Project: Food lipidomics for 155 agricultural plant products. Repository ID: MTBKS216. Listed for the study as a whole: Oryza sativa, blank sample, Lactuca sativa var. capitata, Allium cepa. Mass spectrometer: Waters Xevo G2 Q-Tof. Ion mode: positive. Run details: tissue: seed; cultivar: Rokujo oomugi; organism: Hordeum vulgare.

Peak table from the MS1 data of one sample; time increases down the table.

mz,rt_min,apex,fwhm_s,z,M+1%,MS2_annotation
183.102,0.13,3.0e3,8,-,-,
149.930,0.20,2.2e3,4,-,-,
293.162,0.25,7.4e3,4,-,-,
344.228,0.25,3.1e3,3,-,-,
277.166,0.26,6.0e3,5,1,22,
265.168,0.26,3.3e3,4,-,-,
211.133,0.26,3.0e3,25,-,-,
307.176,0.26,2.7e3,4,-,-,
118.087,0.27,8.8e4,4,1,8,
140.069,0.27,6.9e3,3,-,-,
157.084,0.27,5.1e3,4,1,12,
155.154,0.27,3.9e3,4,1,8,
170.082,0.27,2.7e3,5,-,-,
173.079,0.27,2.5e3,4,-,-,
130.159,0.27,2.2e3,5,-,-,
151.097,0.28,5.6e3,4,-,-,
195.123,0.28,4.5e3,3,-,-,
104.108,0.28,3.6e3,4,-,-,
183.102,0.28,2.7e3,13,-,-,
203.054,0.29,3.1e3,4,-,-,
365.104,0.30,2.5e3,6,-,-,
268.105,0.31,6.5e3,3,-,-,
197.118,0.34,2.4e3,7,-,-,
331.081,0.35,5.6e3,5,1,28,
283.248,0.38,2.1e3,3,-,-,
281.234,0.38,4.3e3,7,-,-,
171.150,0.38,3.8e3,5,-,-,
331.084,0.41,2.7e3,1,-,-,
353.231,0.42,3.0e3,10,1,29,
213.150,0.43,4.1e3,8,-,-,
348.274,0.43,4.3e3,7,-,-,
295.226,0.43,3.1e3,8,-,-,
427.266,0.43,2.3e3,7,-,-,
269.174,0.43,2.1e3,14,-,-,
205.144,0.44,2.4e3,5,-,-,
228.196,0.44,2.5e3,10,-,-,
195.138,0.45,5.5e3,7,1,15,
229.143,0.46,2.2e3,10,-,-,
369.263,0.53,3.9e3,6,1,18,
144.983,0.59,3.5e3,49,-,-,
371.279,0.69,1.9e4,9,1,31,
411.271,0.69,1.4e4,9,1,25,
389.289,0.69,5.6e3,9,1,23,
412.271,0.71,3.2e3,9,-,-,
406.319,0.73,2.2e3,9,-,-,
313.239,0.78,2.4e3,8,-,-,
211.133,0.82,2.9e3,17,-,-,
353.265,0.85,2.3e3,2,-,-,
353.268,0.88,4.4e3,8,-,-,
291.270,0.88,2.1e3,3,-,-,
351.254,0.92,2.5e3,8,-,-,
337.235,0.99,1.1e4,8,1,23,
315.253,1.00,1.3e4,7,1,24,
279.232,1.00,8.0e3,7,1,21,
297.243,1.00,8.0e3,8,1,22,
322.275,1.01,3.3e3,8,-,-,
316.255,1.01,2.5e3,6,-,-,
353.269,1.18,3.5e4,7,1,26,
393.261,1.18,1.2e4,7,1,22,
279.231,1.23,8.0e3,7,1,23,
277.218,1.23,6.0e3,6,1,20,
316.284,1.26,7.0e3,6,-,-,
298.274,1.30,9.1e3,8,-,-,
280.265,1.30,2.1e3,5,-,-,
279.160,1.31,9.6e3,9,-,-,
205.087,1.31,3.8e3,6,1,14,
299.276,1.31,2.2e3,3,1,26,
228.196,1.32,2.1e3,12,-,-,
149.024,1.32,6.2e3,10,-,-,
267.171,1.33,3.9e3,5,-,-,
469.309,1.34,2.8e3,4,-,-,
468.308,1.37,1.3e4,5,-,-,LPC 14:0; C22H46NO7P [M+H]+
518.323,1.40,1.3e4,5,1,33,LPC 18:3; C26H48NO7P [M+H]+
300.291,1.42,3.2e3,4,-,-,
255.232,1.44,2.3e3,7,-,-,
318.301,1.50,3.2e4,5,1,20,
319.226,1.50,9.0e3,5,-,-,
279.232,1.51,5.4e4,6,1,19,
277.215,1.51,3.7e3,5,-,-,
295.227,1.53,9.0e3,6,-,-,
300.291,1.58,3.4e3,4,-,-,
211.134,1.58,2.6e3,86,-,-,
449.267,1.62,5.5e3,4,1,22,
466.294,1.62,3.1e3,3,-,-,
337.273,1.62,3.6e3,5,-,-,
482.325,1.62,2.2e3,3,1,18,
701.371,1.65,9.6e3,4,1,35,
696.416,1.66,1.1e4,5,1,39,
520.340,1.69,5.9e5,5,1,29,LPC 18:2; C26H50NO7P [M+H]+
542.322,1.69,1.2e4,5,1,23,
1039.671,1.69,7.5e3,5,-,-,
324.288,1.69,4.7e3,6,-,-,
578.393,1.69,2.2e3,5,-,-,
302.305,1.71,3.2e4,6,1,24,
478.292,1.75,1.7e4,5,1,23,LPE 18:2; C23H44NO7P [M+H]+
279.233,1.78,4.0e3,7,-,-,
297.242,1.78,3.1e3,7,-,-,
227.128,1.82,2.6e3,37,-,-,
322.275,1.83,3.1e3,3,-,-,
540.323,1.84,2.7e3,10,-,-,
504.323,1.86,1.2e4,4,1,29,
677.372,1.88,3.1e3,4,-,-,
496.339,1.89,8.0e5,5,1,26,C24H51NO7P+
991.671,1.89,2.3e4,5,-,-,C48H101N2O14P2+
518.321,1.89,1.5e4,4,1,23,C24H50NNaO7P+
534.292,1.89,5.3e3,6,-,-,
519.321,1.89,4.8e3,7,-,-,
534.363,1.94,2.1e4,5,1,33,
539.318,1.94,1.0e4,6,-,-,
355.284,1.94,5.1e3,5,1,23,
517.330,1.94,2.9e3,5,-,-,
454.292,1.96,7.9e3,4,-,-,
522.356,2.02,4.6e4,5,1,26,LPC 18:1; C26H52NO7P [M+H]+
370.295,2.03,4.2e3,5,-,-,
353.269,2.04,5.2e3,4,-,-,
375.251,2.04,3.4e3,4,-,-,
324.289,2.14,8.5e4,3,1,23,
336.326,2.14,7.0e3,3,1,18,
346.272,2.14,5.3e3,3,1,23,
510.361,2.15,4.4e3,5,1,29,
515.322,2.15,4.0e3,4,-,-,
228.196,2.15,2.6e3,8,-,-,
331.281,2.16,2.1e3,5,-,-,
566.382,2.18,4.9e5,4,1,30,
588.364,2.18,1.0e4,4,1,25,
604.338,2.18,2.5e3,3,-,-,
383.315,2.20,4.9e3,4,-,-,
512.336,2.21,5.6e3,4,-,-,
352.320,2.21,3.2e3,6,-,-,
1008.644,2.27,2.3e3,6,1,40,
832.572,2.28,5.4e3,8,1,51,
707.502,2.28,5.2e3,7,1,35,
685.526,2.28,4.5e3,3,-,-,
702.545,2.28,3.7e3,7,-,-,
372.311,2.33,5.2e4,5,1,23,
355.284,2.33,4.5e4,5,-,-,
377.266,2.33,3.8e4,5,1,25,
263.238,2.33,1.9e4,5,-,-,
337.274,2.33,1.2e4,7,-,-,
393.241,2.36,7.6e3,7,-,-,
814.555,2.36,3.3e3,9,1,44,
279.159,2.40,2.7e3,44,1,22,
524.371,2.41,3.3e4,4,1,32,LPC 18:0; C26H54NO7P [M+H]+
256.263,2.42,9.5e3,4,-,-,
467.325,2.43,6.1e3,2,1,24,
808.568,2.47,1.0e4,5,-,-,
326.304,2.47,1.1e4,3,1,24,
550.387,2.48,4.7e3,4,-,-,
689.496,2.49,2.5e3,4,-,-,
809.573,2.50,5.2e3,5,1,25,
227.129,2.50,2.8e3,19,1,13,
851.548,2.50,2.7e3,3,1,51,
846.592,2.52,2.7e3,4,1,57,
353.266,2.55,1.2e4,4,1,18,
683.541,2.55,2.2e3,4,-,-,
282.279,2.57,1.8e4,4,1,19,
331.283,2.57,9.4e3,4,-,-,
313.272,2.57,3.6e3,4,-,-,
227.125,2.62,2.4e3,3,-,-,
283.281,2.64,2.8e3,3,-,-,
690.494,2.65,2.5e3,8,1,26,
649.501,2.66,3.3e3,5,-,-,
631.491,2.66,4.0e3,6,-,-,
814.556,2.66,3.8e3,4,1,38,
357.299,2.67,5.5e3,3,1,23,
379.281,2.68,5.9e3,2,1,20,
374.326,2.68,3.5e3,3,-,-,
689.495,2.69,5.2e3,5,-,-,
149.024,2.72,2.4e3,16,-,-,
227.128,2.73,2.7e3,14,-,-,
149.932,2.74,2.2e3,39,-,-,
147.932,2.75,2.8e3,47,-,-,
298.275,2.75,3.6e3,2,-,-,
211.134,2.76,2.9e3,17,1,13,
613.480,2.76,5.9e3,4,1,47,
384.345,2.76,2.1e3,9,-,-,
614.478,2.77,2.7e3,4,-,-,
228.196,2.78,1.3e4,3,1,17,
816.575,2.81,1.1e4,5,1,61,
992.646,2.81,2.2e3,5,1,42,
790.561,2.86,2.6e3,4,1,62,
738.506,2.90,4.9e3,6,1,60,
817.573,2.90,2.3e3,5,-,-,
425.306,2.91,4.6e3,3,1,31,
228.196,2.93,8.7e3,4,1,14,
244.191,2.93,3.4e3,3,-,-,
284.295,2.94,2.9e4,3,1,21,
689.505,2.94,2.4e3,5,-,-,
972.624,2.97,4.1e3,4,1,55,
977.577,2.97,2.9e3,6,1,58,
792.573,2.98,2.0e4,3,1,39,
796.547,2.98,7.4e3,4,1,51,
746.534,2.98,4.1e3,3,1,28,
790.558,2.98,3.8e3,4,1,41,
613.481,2.99,7.6e3,9,1,43,
797.547,2.99,3.2e3,5,1,71,
684.539,3.00,1.0e4,4,1,46,
439.319,3.02,3.5e3,5,1,37,
689.493,3.02,4.2e3,3,1,32,
310.311,3.03,3.7e3,4,-,-,
